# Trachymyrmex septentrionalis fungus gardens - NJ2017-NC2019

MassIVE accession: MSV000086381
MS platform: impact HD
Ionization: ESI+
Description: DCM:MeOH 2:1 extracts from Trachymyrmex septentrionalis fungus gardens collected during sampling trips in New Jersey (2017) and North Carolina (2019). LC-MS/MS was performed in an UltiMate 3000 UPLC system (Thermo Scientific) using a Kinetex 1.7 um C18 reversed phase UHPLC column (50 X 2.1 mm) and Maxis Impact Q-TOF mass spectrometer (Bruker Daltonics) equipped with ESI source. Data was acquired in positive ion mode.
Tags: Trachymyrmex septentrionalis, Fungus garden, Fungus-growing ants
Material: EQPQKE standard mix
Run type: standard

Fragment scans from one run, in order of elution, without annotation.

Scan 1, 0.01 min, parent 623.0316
peaks = [(269.9247, 4), (287.9354, 4), (289.9315, 7), (290.9172, 4), (291.9266, 4), (331.9440, 12), (333.9390, 4), (351.9517, 8), (352.9354, 4), (353.9476, 4), (373.9566, 4), (393.9647, 20), (395.9594, 4), (413.9720, 12), (415.9670, 13), (455.9822, 18), (457.9798, 6), (475.9901, 20), (477.9857, 33), (540.0041, 92), (541.0062, 11), (558.0154, 30), (559.0167, 4), (623.0318, 100)]

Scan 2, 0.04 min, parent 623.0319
peaks = [(269.9244, 4), (289.9312, 5), (290.9168, 3), (331.9445, 11), (351.9516, 7), (353.9479, 4), (373.9570, 4), (393.9639, 18), (395.9615, 4), (413.9709, 12), (415.9669, 12), (455.9832, 17), (457.9777, 6), (475.9901, 17), (477.9861, 32), (478.9866, 5), (540.0042, 82), (541.0065, 11), (558.0165, 27), (623.0317, 100)]

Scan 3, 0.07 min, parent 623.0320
peaks = [(269.9247, 4), (287.9346, 3), (289.9319, 6), (291.9265, 4), (331.9448, 10), (351.9518, 8), (353.9464, 4), (393.9642, 18), (395.9612, 4), (413.9713, 12), (415.9661, 12), (455.9829, 17), (457.9796, 5), (475.9898, 19), (477.9854, 32), (540.0044, 81), (541.0067, 9), (558.0154, 27), (623.0323, 100)]

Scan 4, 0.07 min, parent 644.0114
peaks = [(602.0206, 24), (603.0296, 5), (644.0102, 100)]

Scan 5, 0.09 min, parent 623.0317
peaks = [(287.9363, 4), (289.9311, 7), (290.9154, 4), (291.9275, 4), (329.9476, 4), (331.9437, 11), (333.9398, 4), (351.9520, 9), (353.9476, 4), (373.9574, 4), (393.9638, 20), (395.9600, 4), (413.9706, 14), (415.9671, 13), (455.9824, 16), (457.9788, 6), (475.9894, 19), (477.9853, 33), (478.9824, 4), (540.0046, 87), (541.0060, 10), (558.0150, 30), (623.0316, 100)]

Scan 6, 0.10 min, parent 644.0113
peaks = [(602.0183, 21), (644.0085, 100)]

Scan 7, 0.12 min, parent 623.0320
peaks = [(269.9244, 4), (287.9360, 5), (289.9313, 8), (290.9153, 4), (291.9276, 4), (329.9485, 3), (331.9447, 11), (333.9404, 3), (351.9513, 9), (353.9467, 4), (373.9573, 4), (393.9645, 21), (395.9593, 4), (413.9710, 13), (415.9669, 13), (455.9836, 19), (457.9789, 5), (475.9906, 19), (477.9860, 35), (478.9841, 4), (540.0040, 92), (541.0071, 11), (558.0148, 30), (623.0312, 100)]

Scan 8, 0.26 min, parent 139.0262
peaks = [(65.9993, 7), (93.0151, 100), (94.0171, 15), (95.0295, 5), (121.0132, 62), (139.0278, 9)]

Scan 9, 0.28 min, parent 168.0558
peaks = [(82.9482, 4), (84.9286, 44), (86.9613, 5), (95.0305, 100), (102.9421, 5), (103.0242, 11), (107.0307, 7), (120.0526, 4)]

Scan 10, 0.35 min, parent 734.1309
peaks = [(113.0801, 100), (114.0821, 8), (130.9771, 4), (377.0085, 5), (622.0305, 12), (644.0145, 26)]

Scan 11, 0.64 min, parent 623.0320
peaks = [(269.9233, 4), (289.9315, 6), (291.9270, 4), (331.9448, 10), (351.9515, 8), (353.9471, 5), (393.9640, 20), (395.9605, 3), (413.9700, 11), (415.9663, 11), (455.9828, 16), (457.9785, 5), (475.9902, 19), (477.9856, 28), (540.0036, 82), (541.0066, 10), (558.0156, 28), (623.0315, 100)]

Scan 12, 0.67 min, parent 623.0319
peaks = [(269.9240, 4), (289.9318, 8), (290.9149, 4), (291.9260, 4), (329.9484, 4), (331.9449, 11), (333.9402, 4), (351.9524, 9), (353.9480, 4), (373.9574, 4), (393.9640, 23), (395.9595, 4), (413.9710, 14), (415.9675, 14), (455.9830, 17), (457.9782, 6), (475.9897, 22), (477.9859, 37), (478.9857, 4), (540.0039, 90), (541.0060, 9), (558.0150, 28), (559.0202, 4), (623.0312, 100)]
